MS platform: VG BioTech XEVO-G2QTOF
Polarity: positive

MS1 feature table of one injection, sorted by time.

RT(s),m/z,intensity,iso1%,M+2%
47,225.992,4.7e2,-,-
47,686.736,4.0e2,-,-
47,520.827,5.0e2,-,-
48,770.691,4.3e2,-,-
48,1024.569,3.8e2,-,-
48,740.678,8.2e2,-,-
48,324.873,5.3e2,-,-
48,826.629,4.9e2,-,-
48,574.760,4.3e2,-,-
48,574.748,9.9e2,-,-
48,658.714,7.6e2,-,-
48,824.633,6.4e2,-,-
48,742.671,6.4e2,22,-
48,910.595,5.5e2,32,48
48,994.548,5.4e2,40,-
48,656.724,9.1e2,-,-
48,492.779,4.2e2,-,-
48,1244.437,4.1e2,-,-
48,223.027,4.0e2,-,-
48,908.597,5.1e2,-,-
48,376.816,4.7e2,-,-
48,1470.326,4.4e2,-,-
48,207.890,7.9e2,-,-
48,626.710,6.1e2,-,-
48,1020.520,5.3e2,-,-
48,1300.364,4.4e2,-,-
49,1104.495,4.1e2,-,-
49,962.552,9.9e2,-,-
49,1302.388,5.4e2,-,-
49,526.754,5.1e2,-,-
49,1216.404,1.1e3,-,-
49,964.558,7.1e2,-,-
49,1175.426,6.1e2,-,-
49,1384.370,5.9e2,-,-
49,274.870,5.3e2,-,-
49,923.548,4.8e2,-,-
49,189.160,4.1e2,-,-
49,123.928,4.0e2,-,-
49,966.528,8.0e2,-,-
49,798.619,6.4e2,-,-
49,1049.476,5.6e2,-,-
49,1469.284,4.8e2,-,-
49,1427.328,4.1e2,-,-
49,1467.296,3.9e2,-,-
49,1090.485,1.0e3,-,-
49,879.578,9.9e2,-,-
49,882.567,7.6e2,-,-
49,1004.524,6.0e2,-,-
49,1049.494,9.9e2,85,-
49,1173.434,9.6e2,-,-
49,526.760,6.2e2,-,-
49,881.563,5.3e2,-,-
49,1006.496,5.3e2,-,-
49,1343.341,4.9e2,-,-
49,966.559,4.5e2,-,-
49,548.729,4.2e2,-,-
49,1385.365,7.5e2,-,-
49,1257.392,6.6e2,-,-
49,1383.327,6.1e2,-,-
49,1006.010,4.1e2,-,-
49,1092.482,4.0e2,-,-
49,1214.418,1.1e3,97,-
49,1258.402,9.5e2,70,45
49,249.039,9.0e2,-,-
49,882.579,8.7e2,-,-
49,1299.372,8.2e2,-,-
49,1298.396,7.2e2,-,-
49,1386.328,6.9e2,-,-
49,1426.318,6.8e2,67,50
49,1175.455,6.3e2,-,-
49,798.610,6.2e2,-,-
49,1342.369,6.2e2,85,59
49,1412.338,4.6e2,29,-
49,795.620,4.6e2,-,-
49,1466.312,4.5e2,-,-
49,1258.905,4.5e2,148,-
49,1049.522,4.4e2,-,-
49,1382.327,4.1e2,-,-
50,1173.454,1.0e3,-,-
50,1386.346,9.3e2,-,-
50,1089.465,9.2e2,-,-
50,1301.366,8.0e2,104,28
50,630.688,7.8e2,-,-
50,274.875,7.3e2,-,-
50,1341.347,6.7e2,95,-
50,1172.441,4.5e2,-,-
50,964.031,4.3e2,-,-
50,1088.477,7.1e2,-,-
50,965.519,6.1e2,-,-
50,1131.479,5.4e2,-,-
50,879.596,5.1e2,-,-
50,1216.916,4.9e2,176,-
50,1256.398,4.2e2,-,-
50,1131.957,3.8e2,89,78
50,376.808,1.1e3,-,-
50,1298.378,7.9e2,-,-
50,1218.420,7.6e2,34,-
50,1091.458,7.3e2,-,-
50,1214.438,6.3e2,-,-
50,1004.505,5.5e2,-,-
50,1048.000,5.2e2,-,-
50,382.089,4.7e2,-,-
50,882.567,8.9e2,-,-
50,1007.507,6.1e2,-,-
50,251.034,4.9e2,-,-
50,1091.497,4.5e2,-,-
50,545.733,9.8e2,-,-
50,1130.445,8.7e2,-,-
50,1341.365,6.1e2,-,-
50,1470.313,5.0e2,55,30
50,1050.518,4.8e2,-,-
50,1214.394,4.4e2,-,-
50,320.870,5.9e2,-,-
50,220.027,4.0e2,-,-
50,954.501,6.0e2,-,-
50,870.549,5.9e2,-,-
50,702.617,4.9e2,-,-
50,784.596,4.5e2,-,-
50,1043.480,4.4e2,-,-
50,585.759,4.2e2,-,-
50,450.733,9.4e2,-,-
50,700.623,5.3e2,-,-
50,251.036,4.2e2,-,-
51,181.962,9.3e2,-,-
51,331.871,8.5e2,-,-
51,450.746,7.7e2,-,-
51,702.629,5.6e2,-,-
51,616.665,5.3e2,-,-
51,618.661,5.3e2,-,-
51,583.760,5.3e2,-,-
51,465.045,8.6e2,-,-
51,196.855,5.8e2,-,-
51,220.035,4.9e2,-,-
51,249.041,9.5e2,-,-
51,524.675,9.2e2,-,-
51,522.672,5.1e2,-,-
51,321.843,7.5e2,-,-
51,195.977,6.1e2,-,-
51,165.966,4.9e2,-,-
51,270.791,4.8e2,-,-
51,214.849,6.0e2,-,-
51,345.889,4.0e2,-,-
51,335.860,9.9e2,-,-
51,337.859,8.0e2,-,-
51,455.013,7.4e2,-,-
51,410.991,6.8e2,18,-
51,140.074,6.8e2,-,-
51,158.082,1.0e3,-,-
51,125.060,9.9e2,-,-
51,260.762,4.2e2,-,-
51,254.018,3.9e2,-,-
51,291.976,7.0e2,-,-
51,397.858,5.4e2,-,-
51,455.003,4.7e2,-,-
51,209.955,7.8e2,-,-
51,140.068,6.7e2,-,-
51,225.971,4.5e2,-,-
52,286.140,9.4e2,-,-
52,309.057,5.9e2,-,-
52,305.153,4.5e2,-,-
52,336.951,8.5e2,-,-
52,272.978,5.1e2,-,-
52,147.076,4.6e2,-,-
52,184.073,8.4e2,-,-
52,517.022,7.7e2,-,-
52,88.039,4.6e2,-,-
52,373.029,9.7e2,-,-
52,186.016,8.9e2,-,-
52,116.035,6.0e2,-,-
52,125.060,9.5e2,-,-
52,124.075,4.6e2,-,-
52,251.037,4.2e2,-,-
52,343.119,4.6e2,-,-
52,293.999,4.4e2,-,-
52,490.176,4.4e2,-,-
53,309.061,4.6e2,-,-
53,343.127,4.0e2,-,-
53,394.980,8.0e2,-,-
53,294.006,8.0e2,14,-
53,235.022,4.9e2,-,-
53,203.054,4.6e2,-,-
53,399.142,4.5e2,-,-
53,134.081,9.9e2,-,-
53,203.051,4.5e2,-,-
53,251.034,4.4e2,-,-
53,357.024,9.9e2,16,-
53,456.124,6.1e2,-,-
54,394.984,4.4e2,-,-
54,259.111,4.4e2,-,-
54,250.039,5.3e2,-,-
54,174.898,5.2e2,-,-
54,322.970,4.9e2,-,-
54,543.133,4.9e2,-,-
54,357.026,8.2e2,-,-
54,255.106,9.0e2,-,-
55,324.014,1.0e3,-,-
55,243.027,6.0e2,-,-
55,513.124,4.2e2,39,-
55,174.076,4.0e2,-,-
55,414.043,4.8e2,-,-
